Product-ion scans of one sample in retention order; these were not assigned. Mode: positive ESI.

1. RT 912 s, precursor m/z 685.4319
|m/z|intensity|
|---:|---:|
|101.055|116|
|167.176|57|
|294.147|66|
|315.194|64|
|363.274|66|
|372.205|59|
|394.468|64|
|521.454|78|
|537.494|93|
|545.255|69|
|545.371|74|
|552.331|91|
|568.373|73|
|607.577|62|
|616.562|54|
|623.069|74|
|658.060|54|
|663.978|56|
|664.583|56|
|681.627|67|
|682.156|73|
|683.361|73|
|683.403|59|
|683.455|73|
|683.506|78|
|683.547|94|
|685.437|1000|

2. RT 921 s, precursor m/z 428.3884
|m/z|intensity|
|---:|---:|
|125.101|85|
|137.119|51|
|168.000|79|
|169.030|80|
|175.149|98|
|176.982|82|
|181.051|74|
|201.954|67|
|221.070|64|
|226.006|67|
|227.029|108|
|227.059|52|
|244.005|51|
|249.096|70|
|257.157|55|
|279.977|67|
|295.059|59|
|327.213|73|
|328.261|55|
|328.304|56|
|339.161|59|
|341.174|59|
|351.741|53|
|353.891|74|
|363.946|58|
|366.133|85|
|369.125|59|
|372.313|64|
|380.217|51|
|412.357|59|
|413.424|73|
|421.163|59|
|425.301|61|
|425.350|135|
|426.366|56|
|428.389|1000|

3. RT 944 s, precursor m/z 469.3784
|m/z|intensity|
|---:|---:|
|157.016|135|
|162.998|116|
|184.196|155|
|186.089|99|
|205.013|76|
|217.006|121|
|258.167|81|
|287.011|111|
|295.150|91|
|297.103|96|
|299.283|111|
|307.188|79|
|321.328|91|
|328.098|103|
|329.258|86|
|340.146|76|
|344.301|153|
|364.958|103|
|375.263|172|
|379.344|113|
|386.107|140|
|394.309|79|
|400.181|103|
|409.298|158|
|431.252|81|
|432.020|99|
|466.443|81|
|466.534|106|
|467.186|84|
|467.220|81|
|467.255|103|
|467.500|74|
|467.547|163|
|469.380|1000|

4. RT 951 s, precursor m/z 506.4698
|m/z|intensity|
|---:|---:|
|104.853|62|
|104.867|52|
|134.091|58|
|158.962|57|
|211.117|47|
|215.055|90|
|217.197|51|
|241.116|57|
|247.219|81|
|267.041|75|
|293.690|80|
|294.231|78|
|303.119|62|
|313.326|64|
|322.252|63|
|323.184|71|
|325.148|68|
|327.227|91|
|328.227|52|
|343.225|134|
|364.297|70|
|373.265|75|
|375.394|63|
|405.026|59|
|417.709|56|
|434.383|61|
|436.360|66|
|467.809|51|
|476.807|62|
|486.264|71|
|489.697|51|
|495.826|77|
|503.268|63|
|503.410|109|
|504.459|54|
|506.470|1000|

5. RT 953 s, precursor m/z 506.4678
|m/z|intensity|
|---:|---:|
|113.127|32|
|134.093|38|
|135.101|27|
|167.093|29|
|179.183|29|
|187.037|32|
|189.065|29|
|211.117|35|
|233.185|30|
|233.228|34|
|246.221|31|
|322.246|56|
|323.244|40|
|324.797|31|
|327.231|50|
|363.277|26|
|364.296|37|
|365.299|26|
|373.221|34|
|375.964|31|
|378.466|25|
|387.134|34|
|420.994|31|
|425.726|31|
|433.360|36|
|434.376|93|
|434.436|45|
|435.377|56|
|436.377|28|
|440.973|26|
|452.028|32|
|490.445|31|
|503.372|46|
|504.297|40|
|506.469|1000|

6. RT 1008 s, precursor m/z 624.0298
|m/z|intensity|
|---:|---:|
|393.970|42|
|415.969|34|
|455.985|51|
|475.992|39|
|477.989|66|
|540.006|126|
|558.009|62|
|622.030|1000|
|624.029|41|

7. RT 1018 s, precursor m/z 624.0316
|m/z|intensity|
|---:|---:|
|393.969|41|
|413.976|45|
|415.972|40|
|475.992|43|
|477.992|72|
|540.007|177|
|558.012|69|
|622.029|1000|
|624.036|82|

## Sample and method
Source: Homo sapiens
Instrument: maXis
Sample: blank injection
Study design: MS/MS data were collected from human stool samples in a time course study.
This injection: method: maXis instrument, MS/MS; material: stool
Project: Human Stool Study from Human Stool
Keywords: Human, Time Course, Stool
